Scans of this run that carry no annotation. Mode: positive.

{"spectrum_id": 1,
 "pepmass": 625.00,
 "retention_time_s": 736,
 "peak_list": {"100.0759": 29, "124.0872": 21, "201.0463": 75, "279.0934": 77, "443.3356": 23, "474.3183": 19, "487.3242": 100, "487.8252": 49, "583.3908": 34, "612.4109": 21}}

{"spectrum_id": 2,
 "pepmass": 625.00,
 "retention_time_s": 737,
 "peak_list": {"100.0761": 38, "124.0875": 23, "201.0469": 69, "279.0937": 71, "443.3345": 21, "487.3244": 100, "487.8252": 47, "583.3913": 32, "612.4112": 30, "612.9136": 22}}

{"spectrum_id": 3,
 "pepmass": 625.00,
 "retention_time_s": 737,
 "peak_list": {"100.0757": 40, "124.0875": 26, "201.0468": 75, "279.0933": 77, "443.3352": 26, "487.3248": 100, "487.8253": 46, "583.3894": 36, "612.4103": 44, "612.9150": 28}}

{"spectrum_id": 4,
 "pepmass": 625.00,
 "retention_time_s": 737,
 "peak_list": {"100.0759": 42, "124.0869": 29, "201.0465": 80, "279.0936": 82, "443.3350": 29, "487.3250": 100, "487.8260": 50, "583.3898": 31, "612.4117": 60, "612.9131": 35}}

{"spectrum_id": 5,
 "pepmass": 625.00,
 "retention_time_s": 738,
 "peak_list": {"100.0761": 48, "124.0874": 28, "201.0464": 100, "279.0938": 95, "443.3354": 26, "487.3256": 96, "487.8256": 43, "583.3907": 37, "612.4115": 71, "612.9131": 48}}

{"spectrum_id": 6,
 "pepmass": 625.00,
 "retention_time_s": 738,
 "peak_list": {"100.0757": 46, "124.0871": 33, "201.0463": 100, "279.0928": 97, "487.3259": 92, "487.8264": 44, "583.3909": 31, "604.3986": 30, "612.4103": 95, "612.9136": 63}}

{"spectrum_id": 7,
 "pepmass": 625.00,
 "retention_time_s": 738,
 "peak_list": {"100.0762": 41, "201.0468": 77, "279.0939": 77, "487.3234": 55, "487.8250": 28, "583.3893": 28, "604.3990": 29, "612.4120": 100, "612.9133": 65, "613.4161": 28}}

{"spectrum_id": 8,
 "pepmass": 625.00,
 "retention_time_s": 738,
 "peak_list": {"100.0754": 34, "124.0868": 22, "201.0464": 62, "279.0932": 69, "487.3248": 42, "583.3908": 22, "604.3972": 22, "612.4117": 100, "612.9127": 61, "613.4149": 26}}

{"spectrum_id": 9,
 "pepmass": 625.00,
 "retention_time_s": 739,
 "peak_list": {"100.0760": 29, "124.0873": 22, "201.0463": 63, "279.0932": 58, "487.3259": 35, "583.3910": 21, "612.4108": 100, "612.9130": 70, "613.4177": 24, "619.4021": 20}}

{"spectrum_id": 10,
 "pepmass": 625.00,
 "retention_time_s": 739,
 "peak_list": {"100.0757": 24, "124.0871": 16, "201.0461": 46, "279.0934": 45, "487.3252": 20, "583.3906": 17, "612.4111": 100, "612.9126": 62, "613.4151": 24, "619.4030": 16}}

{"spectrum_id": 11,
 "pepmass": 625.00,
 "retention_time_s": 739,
 "peak_list": {"100.0762": 20, "124.0871": 14, "201.0466": 45, "279.0934": 43, "487.3254": 15, "582.3826": 15, "612.4120": 100, "612.9137": 66, "613.4147": 23, "615.5176": 15}}

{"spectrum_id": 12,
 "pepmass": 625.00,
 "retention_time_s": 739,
 "peak_list": {"100.0759": 19, "124.0868": 11, "201.0468": 40, "279.0931": 35, "443.3336": 11, "582.3806": 12, "612.4109": 100, "612.9127": 63, "613.4141": 22, "615.5187": 14}}

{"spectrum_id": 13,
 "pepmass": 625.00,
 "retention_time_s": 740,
 "peak_list": {"100.0759": 16, "124.0869": 11, "201.0464": 33, "279.0932": 33, "582.3836": 13, "612.4117": 100, "612.9137": 67, "613.4143": 23, "615.5173": 11, "619.4067": 10}}

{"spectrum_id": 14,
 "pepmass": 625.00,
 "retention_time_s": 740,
 "peak_list": {"100.0763": 14, "124.0875": 9, "201.0464": 29, "279.0931": 29, "443.3360": 9, "582.3837": 11, "612.4125": 100, "612.9136": 66, "613.4154": 24, "619.4045": 8}}

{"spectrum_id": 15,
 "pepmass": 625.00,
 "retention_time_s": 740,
 "peak_list": {"100.0764": 11, "124.0870": 8, "201.0467": 25, "279.0932": 25, "443.3345": 7, "582.3845": 11, "583.3914": 8, "612.4115": 100, "612.9129": 62, "613.4152": 24}}

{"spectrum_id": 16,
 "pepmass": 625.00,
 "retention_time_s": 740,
 "peak_list": {"100.0758": 11, "124.0870": 7, "201.0464": 20, "279.0932": 20, "443.3340": 8, "582.3821": 10, "612.4113": 100, "612.9133": 66, "613.4151": 26, "617.4590": 7}}

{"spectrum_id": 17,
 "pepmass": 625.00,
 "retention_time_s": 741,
 "peak_list": {"100.0760": 10, "124.0872": 7, "201.0464": 21, "279.0931": 22, "582.3831": 9, "612.4117": 100, "612.9136": 66, "613.4151": 25, "613.9157": 6, "617.4610": 8}}

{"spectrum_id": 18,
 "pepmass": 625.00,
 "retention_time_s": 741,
 "peak_list": {"100.0760": 8, "124.0875": 6, "201.0466": 19, "279.0940": 17, "582.3834": 8, "612.4119": 100, "612.9136": 67, "613.4151": 24, "613.9155": 5, "617.4594": 9}}

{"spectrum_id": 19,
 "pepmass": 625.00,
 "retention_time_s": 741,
 "peak_list": {"100.0760": 8, "201.0468": 16, "279.0930": 16, "560.3702": 6, "582.3830": 7, "612.4109": 100, "612.9128": 67, "613.4151": 25, "613.9163": 7, "617.4592": 11}}

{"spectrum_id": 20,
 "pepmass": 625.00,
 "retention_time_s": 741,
 "peak_list": {"100.0756": 7, "201.0465": 15, "279.0933": 15, "560.3696": 6, "573.4333": 6, "582.3836": 7, "612.4119": 100, "612.9133": 67, "613.4152": 24, "617.4586": 11}}

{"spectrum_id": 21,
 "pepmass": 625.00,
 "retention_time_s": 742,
 "peak_list": {"100.0757": 7, "201.0466": 14, "279.0933": 13, "560.3699": 7, "573.4333": 8, "612.4114": 100, "612.9137": 67, "613.4147": 25, "613.9175": 7, "617.4587": 10}}

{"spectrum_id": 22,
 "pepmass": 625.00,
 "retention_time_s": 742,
 "peak_list": {"100.0761": 6, "201.0461": 13, "279.0935": 14, "560.3696": 7, "573.4335": 9, "612.4115": 100, "612.9131": 66, "613.4153": 24, "613.9158": 6, "617.4588": 8}}

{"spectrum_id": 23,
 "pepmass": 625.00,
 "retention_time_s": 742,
 "peak_list": {"100.0759": 6, "201.0467": 12, "279.0939": 12, "529.4072": 8, "560.3696": 6, "573.4332": 10, "612.4120": 100, "612.9135": 65, "613.4161": 24, "613.9175": 7}}

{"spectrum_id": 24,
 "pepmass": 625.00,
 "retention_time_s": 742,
 "peak_list": {"201.0467": 12, "279.0935": 12, "485.3820": 7, "529.4077": 10, "560.3700": 6, "573.4330": 9, "612.4124": 100, "612.9144": 67, "613.4158": 24, "613.9167": 6}}

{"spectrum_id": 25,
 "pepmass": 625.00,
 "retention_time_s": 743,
 "peak_list": {"201.0468": 11, "279.0938": 11, "485.3803": 9, "529.4075": 10, "560.3697": 6, "573.4346": 6, "612.4127": 100, "612.9141": 65, "613.4163": 24, "613.9171": 6}}

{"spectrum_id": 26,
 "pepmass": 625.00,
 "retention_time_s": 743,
 "peak_list": {"201.0464": 12, "279.0935": 13, "441.3542": 8, "485.3808": 11, "529.4072": 10, "560.3708": 6, "612.4114": 100, "612.9135": 69, "613.4155": 26, "613.9171": 6}}

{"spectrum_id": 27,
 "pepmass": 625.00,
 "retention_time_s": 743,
 "peak_list": {"201.0465": 11, "279.0936": 11, "441.3551": 9, "485.3812": 12, "529.4076": 8, "560.3704": 6, "612.4117": 100, "612.9141": 66, "613.4155": 24, "613.9177": 6}}

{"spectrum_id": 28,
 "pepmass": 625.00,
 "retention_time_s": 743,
 "peak_list": {"201.0462": 11, "279.0936": 11, "441.3551": 10, "485.3801": 11, "529.4070": 7, "550.6282": 12, "612.4115": 100, "612.9135": 66, "613.4152": 24, "613.9160": 7}}

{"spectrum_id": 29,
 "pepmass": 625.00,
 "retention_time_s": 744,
 "peak_list": {"201.0460": 11, "279.0930": 11, "441.3535": 10, "485.3797": 10, "550.6275": 35, "551.6309": 14, "612.4109": 100, "612.9132": 67, "613.4150": 25, "613.9166": 6}}

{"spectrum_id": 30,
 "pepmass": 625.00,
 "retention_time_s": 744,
 "peak_list": {"201.0465": 12, "279.0933": 12, "441.3545": 9, "485.3807": 7, "550.6283": 88, "551.6313": 34, "552.6363": 6, "612.4117": 100, "612.9138": 67, "613.4158": 24}}

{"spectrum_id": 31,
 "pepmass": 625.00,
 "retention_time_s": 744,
 "peak_list": {"201.0466": 7, "279.0931": 6, "441.3539": 4, "550.6283": 100, "551.6315": 40, "552.6348": 8, "612.4119": 54, "612.9136": 35, "613.4157": 13, "613.9175": 4}}

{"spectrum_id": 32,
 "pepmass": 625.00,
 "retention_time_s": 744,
 "peak_list": {"100.0760": 2, "201.0463": 4, "279.0933": 4, "550.6282": 100, "550.8655": 3, "551.6314": 40, "552.6343": 8, "612.4120": 32, "612.9136": 20, "613.4156": 8}}

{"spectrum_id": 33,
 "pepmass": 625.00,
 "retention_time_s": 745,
 "peak_list": {"201.0465": 3, "279.0937": 3, "550.6281": 100, "550.8653": 4, "551.6313": 40, "552.6345": 8, "612.4119": 22, "612.9141": 14, "613.4156": 6}}

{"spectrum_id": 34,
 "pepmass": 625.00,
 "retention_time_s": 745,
 "peak_list": {"201.0461": 3, "279.0936": 2, "550.6280": 100, "550.8652": 4, "551.6309": 40, "552.6337": 8, "612.4111": 18, "612.9136": 11, "613.4150": 4}}

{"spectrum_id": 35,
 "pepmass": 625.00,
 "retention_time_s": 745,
 "peak_list": {"201.0462": 2, "279.0940": 3, "550.6281": 100, "550.8652": 4, "551.6312": 41, "552.6347": 8, "612.4116": 17, "612.9138": 11, "613.4157": 4}}

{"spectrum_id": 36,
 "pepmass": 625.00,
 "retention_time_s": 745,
 "peak_list": {"201.0468": 3, "279.0940": 3, "550.6287": 100, "550.8657": 4, "551.6317": 40, "552.6348": 8, "612.4124": 16, "612.9141": 11, "613.4167": 4}}

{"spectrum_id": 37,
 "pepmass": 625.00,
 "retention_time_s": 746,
 "peak_list": {"201.0464": 3, "279.0932": 3, "550.6279": 100, "550.8651": 4, "551.6307": 40, "552.6339": 8, "575.3777": 2, "612.4116": 18, "612.9135": 12, "613.4147": 4}}

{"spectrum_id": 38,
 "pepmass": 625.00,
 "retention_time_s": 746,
 "peak_list": {"256.2639": 4, "279.0934": 3, "550.6279": 100, "550.8652": 4, "551.6309": 40, "552.6342": 8, "575.3774": 3, "612.4115": 21, "612.9132": 14, "613.4149": 5}}

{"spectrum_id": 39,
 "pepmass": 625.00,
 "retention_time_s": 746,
 "peak_list": {"201.0466": 4, "256.2636": 7, "279.0938": 4, "550.6282": 100, "551.6315": 41, "552.6347": 7, "575.3762": 4, "612.4122": 26, "612.9138": 17, "613.4159": 6}}

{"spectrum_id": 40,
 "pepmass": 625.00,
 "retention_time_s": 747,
 "peak_list": {"201.0464": 4, "256.2637": 11, "279.0937": 4, "550.6281": 100, "551.6313": 40, "552.6339": 7, "575.3761": 6, "612.4117": 31, "612.9141": 20, "613.4147": 8}}

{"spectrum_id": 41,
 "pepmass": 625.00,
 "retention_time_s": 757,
 "peak_list": {"100.0762": 47, "124.0871": 29, "201.0465": 100, "256.2632": 70, "279.0931": 96, "338.3414": 47, "355.0693": 68, "371.1009": 37, "550.6276": 54, "589.3906": 32}}

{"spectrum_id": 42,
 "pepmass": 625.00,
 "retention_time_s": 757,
 "peak_list": {"100.0757": 44, "201.0465": 98, "256.2635": 49, "266.9992": 37, "279.0936": 92, "338.3413": 35, "355.0692": 100, "371.1006": 52, "550.6273": 46, "589.3897": 38}}

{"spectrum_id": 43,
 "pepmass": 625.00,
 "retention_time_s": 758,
 "peak_list": {"100.0758": 33, "201.0464": 71, "266.9993": 40, "279.0932": 67, "281.0512": 29, "355.0694": 100, "356.0702": 30, "371.1006": 55, "550.6282": 35, "589.3909": 30}}

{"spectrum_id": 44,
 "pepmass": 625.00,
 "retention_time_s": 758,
 "peak_list": {"201.0462": 52, "207.0328": 28, "266.9990": 39, "279.0933": 58, "281.0506": 27, "341.0179": 26, "355.0690": 100, "356.0699": 30, "371.1004": 55, "550.6277": 26}}

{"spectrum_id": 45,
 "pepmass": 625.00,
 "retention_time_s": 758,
 "peak_list": {"201.0462": 50, "207.0322": 30, "223.0641": 25, "266.9990": 42, "279.0936": 52, "281.0511": 32, "355.0695": 100, "356.0702": 31, "371.1010": 55, "550.6288": 25}}

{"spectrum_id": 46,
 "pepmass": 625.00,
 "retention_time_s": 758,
 "peak_list": {"100.0757": 25, "201.0466": 49, "207.0320": 28, "266.9997": 43, "279.0929": 54, "281.0512": 29, "341.0175": 25, "355.0694": 100, "356.0703": 31, "371.1007": 56}}

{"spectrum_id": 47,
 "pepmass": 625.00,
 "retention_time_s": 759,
 "peak_list": {"100.0756": 25, "201.0464": 59, "207.0322": 31, "266.9991": 42, "279.0934": 57, "281.0512": 33, "355.0697": 100, "356.0701": 32, "371.1006": 59, "550.6284": 24}}

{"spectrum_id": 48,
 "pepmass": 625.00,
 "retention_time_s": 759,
 "peak_list": {"100.0759": 29, "201.0463": 61, "207.0320": 29, "266.9998": 41, "279.0935": 63, "281.0511": 30, "341.0182": 26, "355.0693": 100, "356.0706": 29, "371.1009": 54}}

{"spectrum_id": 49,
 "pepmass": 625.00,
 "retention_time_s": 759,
 "peak_list": {"100.0755": 41, "201.0463": 74, "266.9982": 37, "279.0931": 71, "321.3155": 32, "338.3415": 62, "355.0696": 100, "356.0702": 31, "371.1001": 54, "604.3954": 31}}

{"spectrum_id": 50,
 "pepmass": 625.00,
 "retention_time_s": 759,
 "peak_list": {"95.0855": 34, "97.1009": 37, "121.1012": 33, "135.1165": 37, "201.0462": 46, "279.0932": 45, "303.3047": 45, "321.3146": 50, "338.3414": 100, "355.0697": 47}}

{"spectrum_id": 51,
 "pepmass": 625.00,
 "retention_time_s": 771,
 "peak_list": {"100.0762": 34, "124.0872": 17, "133.0863": 17, "201.0464": 62, "279.0933": 67, "312.3268": 18, "545.3654": 32, "620.4089": 100, "620.9112": 66, "621.4124": 27}}

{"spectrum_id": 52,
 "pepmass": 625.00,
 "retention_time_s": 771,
 "peak_list": {"100.0763": 25, "201.0468": 48, "279.0938": 48, "545.3666": 19, "598.3964": 20, "598.8988": 14, "618.4136": 13, "620.4092": 100, "620.9111": 64, "621.4135": 27}}

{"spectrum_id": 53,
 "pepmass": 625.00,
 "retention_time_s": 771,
 "peak_list": {"100.0760": 18, "201.0463": 32, "279.0936": 30, "443.3347": 10, "598.3957": 26, "598.8976": 16, "618.4140": 11, "620.4092": 100, "620.9119": 65, "621.4124": 27}}

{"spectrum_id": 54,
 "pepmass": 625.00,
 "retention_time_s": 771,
 "peak_list": {"100.0758": 16, "201.0465": 30, "279.0932": 29, "598.3961": 35, "598.8981": 23, "599.4000": 8, "618.4151": 9, "620.4098": 100, "620.9112": 63, "621.4122": 26}}

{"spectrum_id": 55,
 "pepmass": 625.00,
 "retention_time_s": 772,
 "peak_list": {"100.0760": 15, "201.0464": 27, "279.0934": 30, "598.3959": 46, "598.8986": 32, "599.3999": 10, "618.4147": 11, "620.4092": 100, "620.9109": 65, "621.4133": 24}}

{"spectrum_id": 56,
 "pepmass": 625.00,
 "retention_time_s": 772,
 "peak_list": {"100.0760": 13, "201.0463": 25, "279.0937": 26, "576.3838": 15, "598.3962": 61, "598.8979": 38, "599.4003": 13, "620.4095": 100, "620.9110": 61, "621.4122": 24}}

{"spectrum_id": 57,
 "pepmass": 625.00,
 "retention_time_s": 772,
 "peak_list": {"201.0466": 31, "279.0938": 31, "576.3836": 25, "576.8867": 16, "598.3972": 88, "598.8981": 53, "599.4010": 21, "620.4097": 100, "620.9109": 61, "621.4135": 23}}

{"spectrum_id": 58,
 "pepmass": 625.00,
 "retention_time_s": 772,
 "peak_list": {"201.0467": 29, "279.0933": 28, "576.3835": 39, "576.8847": 21, "598.3961": 100, "598.8984": 62, "599.4005": 23, "620.4097": 77, "620.9114": 49, "621.4133": 22}}

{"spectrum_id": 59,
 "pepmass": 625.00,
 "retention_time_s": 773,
 "peak_list": {"100.0759": 15, "201.0467": 32, "279.0936": 30, "576.3831": 54, "576.8851": 33, "598.3962": 100, "598.8976": 62, "599.4006": 23, "620.4094": 54, "620.9106": 35}}

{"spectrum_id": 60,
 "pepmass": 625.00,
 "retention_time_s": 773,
 "peak_list": {"100.0760": 18, "201.0467": 33, "279.0940": 32, "576.3843": 76, "576.8857": 47, "598.3967": 100, "598.8988": 69, "599.4000": 23, "620.4095": 39, "620.9113": 24}}

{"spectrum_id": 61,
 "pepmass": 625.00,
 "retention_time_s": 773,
 "peak_list": {"201.0468": 41, "279.0937": 36, "554.3715": 33, "576.3845": 98, "576.8859": 63, "577.3870": 22, "598.3970": 100, "598.8994": 61, "599.4012": 22, "620.4102": 27}}

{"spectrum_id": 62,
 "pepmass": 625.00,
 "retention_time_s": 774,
 "peak_list": {"100.0759": 38, "201.0473": 35, "279.0941": 42, "554.3723": 42, "554.8749": 23, "576.3856": 100, "576.8876": 60, "577.3912": 19, "598.3984": 63, "598.9012": 39}}

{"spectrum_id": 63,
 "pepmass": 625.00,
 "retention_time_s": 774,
 "peak_list": {"100.0761": 19, "201.0469": 35, "279.0933": 36, "554.3712": 54, "554.8724": 34, "576.3846": 100, "576.8855": 56, "577.3870": 20, "598.3967": 42, "598.8981": 26}}

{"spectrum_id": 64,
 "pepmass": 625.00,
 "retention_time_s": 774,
 "peak_list": {"100.0762": 24, "201.0467": 44, "279.0941": 45, "532.3587": 21, "554.3708": 83, "554.8728": 47, "576.3840": 100, "576.8859": 57, "577.3876": 21, "598.3967": 28}}

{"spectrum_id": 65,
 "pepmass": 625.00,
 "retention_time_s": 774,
 "peak_list": {"100.0761": 28, "201.0467": 53, "279.0934": 60, "532.3583": 30, "554.3705": 100, "554.8714": 57, "555.3730": 20, "576.3833": 86, "576.8848": 50, "577.3873": 18}}

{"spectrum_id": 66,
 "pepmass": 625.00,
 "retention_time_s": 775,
 "peak_list": {"100.0758": 28, "201.0465": 56, "279.0938": 64, "532.3583": 41, "532.8588": 26, "554.3698": 100, "554.8721": 59, "555.3734": 18, "576.3833": 56, "576.8848": 33}}

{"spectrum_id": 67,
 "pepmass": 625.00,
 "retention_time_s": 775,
 "peak_list": {"100.0762": 31, "201.0469": 55, "279.0939": 54, "532.3585": 63, "532.8584": 33, "554.3708": 100, "554.8729": 62, "555.3742": 18, "576.3834": 38, "576.8862": 24}}

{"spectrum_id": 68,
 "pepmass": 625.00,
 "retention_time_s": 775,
 "peak_list": {"100.0763": 43, "117.0913": 23, "201.0467": 92, "279.0937": 93, "510.3443": 23, "532.3578": 94, "532.8586": 50, "554.3708": 100, "554.8719": 57, "576.3852": 25}}

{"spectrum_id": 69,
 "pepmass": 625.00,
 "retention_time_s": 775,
 "peak_list": {"100.0760": 43, "117.0909": 20, "201.0467": 100, "279.0934": 93, "443.3340": 21, "510.3447": 32, "532.3573": 97, "532.8600": 55, "554.3700": 70, "554.8730": 39}}

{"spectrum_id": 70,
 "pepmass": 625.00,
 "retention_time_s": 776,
 "peak_list": {"100.0761": 49, "201.0465": 86, "279.0940": 91, "443.3345": 27, "510.3441": 47, "532.3577": 100, "532.8602": 59, "554.3702": 46, "554.8736": 28, "596.4007": 31}}

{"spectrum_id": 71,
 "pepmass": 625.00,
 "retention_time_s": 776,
 "peak_list": {"100.0764": 52, "124.0876": 27, "201.0468": 94, "279.0941": 100, "417.3706": 27, "510.3436": 55, "510.8473": 29, "532.3574": 75, "532.8605": 42, "596.3986": 29}}

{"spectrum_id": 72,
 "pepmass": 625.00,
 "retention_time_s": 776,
 "peak_list": {"100.0762": 49, "201.0465": 100, "279.0936": 96, "326.3426": 27, "417.3711": 28, "510.3454": 61, "510.8477": 32, "532.3580": 53, "532.8603": 30, "596.3980": 31}}

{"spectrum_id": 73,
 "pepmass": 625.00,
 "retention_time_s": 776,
 "peak_list": {"100.0763": 54, "201.0464": 91, "279.0935": 100, "326.3421": 26, "417.3702": 35, "443.3348": 29, "510.3445": 58, "510.8466": 34, "532.3579": 39, "596.3998": 36}}

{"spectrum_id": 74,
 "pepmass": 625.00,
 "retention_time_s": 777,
 "peak_list": {"100.0761": 48, "124.0876": 24, "201.0462": 98, "279.0938": 100, "417.3710": 38, "443.3348": 23, "488.3318": 25, "510.3444": 44, "510.8468": 26, "596.3993": 34}}

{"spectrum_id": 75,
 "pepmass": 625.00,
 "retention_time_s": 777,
 "peak_list": {"100.0758": 49, "124.0874": 24, "201.0469": 93, "279.0939": 100, "417.3705": 37, "443.3339": 24, "488.3321": 28, "510.3453": 34, "596.3996": 31, "596.9009": 20}}

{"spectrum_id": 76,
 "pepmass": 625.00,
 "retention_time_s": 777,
 "peak_list": {"100.0758": 52, "124.0869": 23, "201.0466": 100, "279.0936": 95, "417.3699": 33, "443.3347": 21, "488.3337": 32, "510.3457": 22, "596.3979": 30, "596.8998": 21}}

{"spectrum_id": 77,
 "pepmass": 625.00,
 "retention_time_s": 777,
 "peak_list": {"100.0761": 45, "124.0867": 20, "201.0466": 91, "279.0940": 100, "280.0970": 16, "417.3710": 28, "443.3350": 22, "488.3321": 27, "574.3863": 18, "596.3981": 30}}

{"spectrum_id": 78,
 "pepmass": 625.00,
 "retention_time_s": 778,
 "peak_list": {"100.0757": 54, "124.0868": 25, "201.0464": 100, "279.0932": 98, "417.3696": 25, "443.3333": 25, "488.3337": 25, "574.3866": 24, "596.3998": 31, "596.9005": 20}}

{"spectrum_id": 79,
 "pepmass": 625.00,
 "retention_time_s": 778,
 "peak_list": {"100.0755": 36, "124.0876": 19, "201.0465": 100, "279.0935": 87, "417.3693": 16, "443.3344": 20, "574.3861": 22, "574.8878": 15, "596.3987": 21, "596.9009": 15}}

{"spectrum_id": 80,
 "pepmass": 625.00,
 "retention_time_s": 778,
 "peak_list": {"100.0760": 49, "124.0880": 22, "201.0467": 95, "279.0941": 100, "361.1941": 17, "443.3338": 22, "574.3875": 33, "574.8860": 20, "596.3991": 26, "596.8999": 18}}

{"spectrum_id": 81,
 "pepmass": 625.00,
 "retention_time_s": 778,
 "peak_list": {"100.0762": 53, "124.0872": 23, "201.0469": 100, "279.0941": 100, "413.3254": 15, "443.3331": 22, "457.3517": 16, "574.3862": 38, "574.8896": 27, "596.3996": 25}}

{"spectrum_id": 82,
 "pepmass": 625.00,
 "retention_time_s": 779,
 "peak_list": {"100.0760": 44, "124.0879": 20, "201.0469": 100, "279.0938": 85, "413.3246": 14, "443.3365": 18, "457.3489": 15, "574.3868": 49, "574.8882": 28, "596.3994": 21}}

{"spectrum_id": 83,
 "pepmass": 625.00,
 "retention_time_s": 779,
 "peak_list": {"100.0761": 48, "124.0872": 23, "201.0467": 100, "279.0934": 95, "280.0976": 15, "443.3353": 21, "574.3857": 54, "574.8878": 33, "575.3901": 13, "596.3987": 22}}

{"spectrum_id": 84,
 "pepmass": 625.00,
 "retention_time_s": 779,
 "peak_list": {"100.0760": 50, "124.0877": 22, "201.0466": 100, "279.0938": 100, "280.0981": 15, "443.3332": 21, "574.3864": 70, "574.8885": 40, "575.3907": 17, "596.3981": 18}}

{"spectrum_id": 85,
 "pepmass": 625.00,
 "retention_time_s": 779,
 "peak_list": {"100.0759": 56, "124.0863": 28, "133.0862": 17, "201.0466": 100, "279.0937": 91, "443.3347": 28, "574.3867": 88, "574.8882": 53, "575.3932": 27, "596.3973": 17}}

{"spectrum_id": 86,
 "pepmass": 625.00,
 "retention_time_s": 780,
 "peak_list": {"100.0760": 46, "124.0868": 20, "201.0470": 100, "279.0936": 87, "280.0986": 15, "443.3348": 22, "487.3620": 14, "574.3863": 78, "574.8870": 46, "575.3905": 21}}

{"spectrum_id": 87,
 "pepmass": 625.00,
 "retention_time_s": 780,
 "peak_list": {"100.0761": 51, "124.0876": 22, "201.0465": 92, "279.0936": 100, "280.0974": 16, "443.3348": 22, "457.3498": 15, "574.3853": 86, "574.8876": 57, "575.3909": 21}}

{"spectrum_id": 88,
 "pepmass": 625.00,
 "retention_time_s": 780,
 "peak_list": {"100.0759": 44, "124.0875": 24, "201.0467": 94, "250.1773": 22, "279.0938": 100, "280.0978": 16, "443.3331": 19, "574.3862": 93, "574.8873": 56, "575.3918": 23}}

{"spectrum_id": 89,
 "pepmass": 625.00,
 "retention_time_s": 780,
 "peak_list": {"100.0762": 44, "124.0877": 22, "133.0873": 14, "201.0468": 100, "250.1783": 40, "279.0938": 88, "443.3347": 22, "574.3865": 93, "574.8878": 56, "575.3919": 23}}

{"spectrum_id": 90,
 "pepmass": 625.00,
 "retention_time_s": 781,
 "peak_list": {"100.0759": 46, "124.0871": 20, "201.0471": 100, "210.1855": 17, "250.1777": 68, "279.0936": 91, "443.3337": 21, "574.3862": 96, "574.8871": 60, "575.3914": 24}}

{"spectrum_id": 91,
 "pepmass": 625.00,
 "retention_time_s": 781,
 "peak_list": {"100.0758": 44, "124.0873": 21, "201.0466": 80, "210.1854": 19, "250.1783": 81, "279.0934": 79, "443.3346": 20, "574.3860": 100, "574.8880": 63, "575.3918": 24}}

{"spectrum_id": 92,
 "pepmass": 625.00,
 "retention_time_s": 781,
 "peak_list": {"100.0759": 42, "124.0874": 19, "201.0468": 80, "210.1862": 20, "250.1779": 89, "279.0939": 83, "443.3337": 15, "574.3866": 100, "574.8890": 64, "575.3939": 28}}

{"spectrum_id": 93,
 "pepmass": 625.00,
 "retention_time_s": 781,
 "peak_list": {"100.0763": 42, "124.0872": 17, "201.0469": 90, "210.1848": 18, "250.1783": 76, "279.0943": 82, "443.3338": 16, "574.3863": 100, "574.8882": 63, "575.3925": 24}}

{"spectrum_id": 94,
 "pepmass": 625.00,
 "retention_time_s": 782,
 "peak_list": {"100.0760": 43, "124.0873": 21, "201.0465": 77, "210.1860": 14, "250.1786": 63, "279.0937": 71, "443.3344": 20, "574.3859": 100, "574.8881": 65, "575.3938": 27}}

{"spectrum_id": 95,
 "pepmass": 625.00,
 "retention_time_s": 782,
 "peak_list": {"100.0759": 46, "124.0872": 21, "201.0466": 97, "250.1777": 38, "279.0938": 98, "280.0977": 17, "443.3362": 24, "574.3856": 100, "574.8879": 67, "575.3920": 29}}

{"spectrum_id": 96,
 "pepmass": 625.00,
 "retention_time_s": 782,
 "peak_list": {"100.0758": 44, "124.0870": 19, "201.0465": 85, "250.1792": 21, "279.0938": 84, "280.0965": 13, "443.3340": 19, "574.3866": 100, "574.8878": 58, "575.3939": 26}}

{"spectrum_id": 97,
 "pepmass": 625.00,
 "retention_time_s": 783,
 "peak_list": {"100.0758": 53, "124.0873": 24, "201.0462": 86, "279.0938": 90, "280.0977": 14, "443.3348": 23, "457.3499": 15, "574.3854": 100, "574.8873": 61, "575.3918": 29}}

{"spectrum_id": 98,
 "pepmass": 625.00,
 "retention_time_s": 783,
 "peak_list": {"100.0761": 54, "124.0874": 21, "201.0467": 98, "279.0941": 98, "280.0973": 18, "443.3339": 24, "457.3508": 15, "574.3870": 100, "574.8878": 57, "575.3940": 27}}

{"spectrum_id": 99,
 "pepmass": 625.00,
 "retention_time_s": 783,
 "peak_list": {"100.0758": 52, "124.0868": 23, "201.0471": 99, "279.0935": 95, "280.0986": 17, "443.3351": 23, "457.3515": 17, "574.3868": 100, "574.8890": 54, "575.3968": 26}}

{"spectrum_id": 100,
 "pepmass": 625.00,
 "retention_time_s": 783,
 "peak_list": {"100.0760": 53, "124.0872": 22, "201.0468": 100, "279.0939": 90, "443.3333": 22, "487.3602": 17, "574.3859": 88, "574.8899": 57, "575.3957": 25, "601.4667": 24}}

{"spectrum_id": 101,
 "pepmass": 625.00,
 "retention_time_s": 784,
 "peak_list": {"100.0760": 47, "124.0875": 23, "201.0467": 100, "279.0937": 95, "280.0977": 15, "443.3329": 24, "574.3867": 62, "574.8872": 41, "575.3901": 15, "601.4661": 27}}

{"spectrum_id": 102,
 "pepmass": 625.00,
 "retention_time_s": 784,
 "peak_list": {"100.0761": 60, "124.0875": 28, "201.0468": 100, "279.0936": 84, "280.0981": 17, "443.3333": 28, "457.3502": 16, "574.3868": 68, "574.8896": 39, "601.4664": 42}}

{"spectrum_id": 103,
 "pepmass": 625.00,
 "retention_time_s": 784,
 "peak_list": {"100.0764": 58, "124.0869": 22, "201.0463": 100, "279.0942": 93, "443.3331": 26, "557.4399": 22, "574.3866": 51, "574.8870": 30, "575.3937": 17, "601.4653": 49}}

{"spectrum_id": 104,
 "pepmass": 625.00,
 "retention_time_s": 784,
 "peak_list": {"100.0762": 54, "124.0870": 24, "201.0465": 100, "279.0936": 98, "443.3342": 27, "457.3519": 19, "557.4403": 38, "574.3860": 46, "574.8874": 27, "601.4655": 54}}

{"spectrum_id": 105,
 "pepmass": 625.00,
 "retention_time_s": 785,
 "peak_list": {"100.0760": 53, "124.0872": 24, "201.0466": 100, "279.0937": 95, "443.3322": 24, "513.4134": 17, "557.4395": 44, "574.3868": 36, "574.8883": 21, "601.4655": 48}}

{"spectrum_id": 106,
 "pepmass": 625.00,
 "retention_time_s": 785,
 "peak_list": {"100.0761": 57, "124.0872": 24, "201.0464": 100, "279.0936": 98, "443.3307": 23, "457.3513": 19, "513.4120": 28, "557.4384": 54, "574.3855": 28, "601.4633": 38}}

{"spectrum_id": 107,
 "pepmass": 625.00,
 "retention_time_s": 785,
 "peak_list": {"100.0759": 54, "124.0868": 23, "201.0465": 97, "279.0936": 100, "443.3326": 25, "457.3499": 17, "513.4128": 40, "557.4379": 58, "574.3853": 22, "601.4666": 27}}

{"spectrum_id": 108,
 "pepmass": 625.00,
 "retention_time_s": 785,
 "peak_list": {"100.0756": 48, "117.0916": 18, "124.0872": 23, "201.0463": 100, "279.0935": 86, "443.3325": 22, "457.3477": 19, "469.3862": 21, "513.4131": 51, "557.4378": 51}}

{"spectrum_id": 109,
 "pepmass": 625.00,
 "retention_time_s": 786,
 "peak_list": {"100.0762": 54, "124.0881": 22, "175.1336": 15, "201.0467": 100, "279.0937": 88, "443.3334": 21, "457.3495": 19, "469.3863": 33, "513.4120": 63, "557.4393": 45}}

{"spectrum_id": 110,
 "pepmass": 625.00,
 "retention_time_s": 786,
 "peak_list": {"100.0764": 53, "117.0909": 17, "124.0870": 20, "201.0467": 100, "279.0942": 93, "443.3341": 21, "457.3516": 20, "469.3873": 43, "513.4128": 62, "557.4388": 29}}

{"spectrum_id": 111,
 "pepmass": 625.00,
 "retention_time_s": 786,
 "peak_list": {"100.0763": 57, "124.0876": 21, "201.0468": 95, "279.0937": 100, "280.0983": 18, "425.3611": 20, "443.3345": 23, "457.3498": 21, "469.3865": 45, "513.4125": 57}}

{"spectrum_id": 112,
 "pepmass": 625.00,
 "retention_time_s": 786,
 "peak_list": {"100.0761": 51, "117.0915": 17, "124.0870": 21, "201.0466": 96, "279.0944": 100, "425.3593": 21, "443.3342": 20, "457.3497": 20, "469.3865": 50, "513.4133": 38}}

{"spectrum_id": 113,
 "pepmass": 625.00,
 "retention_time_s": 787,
 "peak_list": {"100.0761": 54, "117.0919": 20, "124.0872": 21, "201.0465": 100, "279.0938": 94, "425.3604": 26, "443.3350": 21, "457.3506": 18, "469.3872": 40, "513.4129": 32}}

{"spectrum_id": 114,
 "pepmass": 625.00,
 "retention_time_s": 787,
 "peak_list": {"100.0760": 53, "117.0911": 20, "124.0872": 26, "201.0467": 100, "279.0934": 93, "425.3595": 24, "443.3333": 22, "457.3502": 19, "469.3861": 32, "513.4143": 19}}

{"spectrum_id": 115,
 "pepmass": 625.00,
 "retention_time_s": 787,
 "peak_list": {"100.0760": 53, "124.0870": 19, "175.1332": 17, "201.0467": 93, "279.0937": 100, "280.0981": 17, "425.3607": 19, "443.3336": 21, "457.3494": 20, "469.3877": 20}}

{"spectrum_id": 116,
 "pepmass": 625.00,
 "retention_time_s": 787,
 "peak_list": {"100.0757": 52, "117.0913": 20, "124.0871": 22, "175.1331": 17, "201.0463": 100, "279.0938": 94, "441.2987": 19, "443.3331": 22, "457.3491": 18, "524.3605": 18}}

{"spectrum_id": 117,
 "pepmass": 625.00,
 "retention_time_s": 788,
 "peak_list": {"100.0761": 54, "117.0916": 22, "124.0868": 21, "201.0467": 100, "279.0934": 97, "280.0972": 19, "441.2982": 22, "443.3336": 25, "457.3498": 22, "524.3583": 18}}

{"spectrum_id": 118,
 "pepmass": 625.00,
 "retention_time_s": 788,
 "peak_list": {"100.0758": 50, "117.0912": 17, "124.0871": 23, "175.1332": 17, "201.0466": 93, "279.0938": 100, "441.2972": 22, "443.3362": 20, "457.3490": 18, "524.3608": 18}}

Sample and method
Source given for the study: cover crops
Material: root exudate
Method: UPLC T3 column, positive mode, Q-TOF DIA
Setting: hydroponic
Data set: CoverCrop RootExudates LCMS/MS DIA
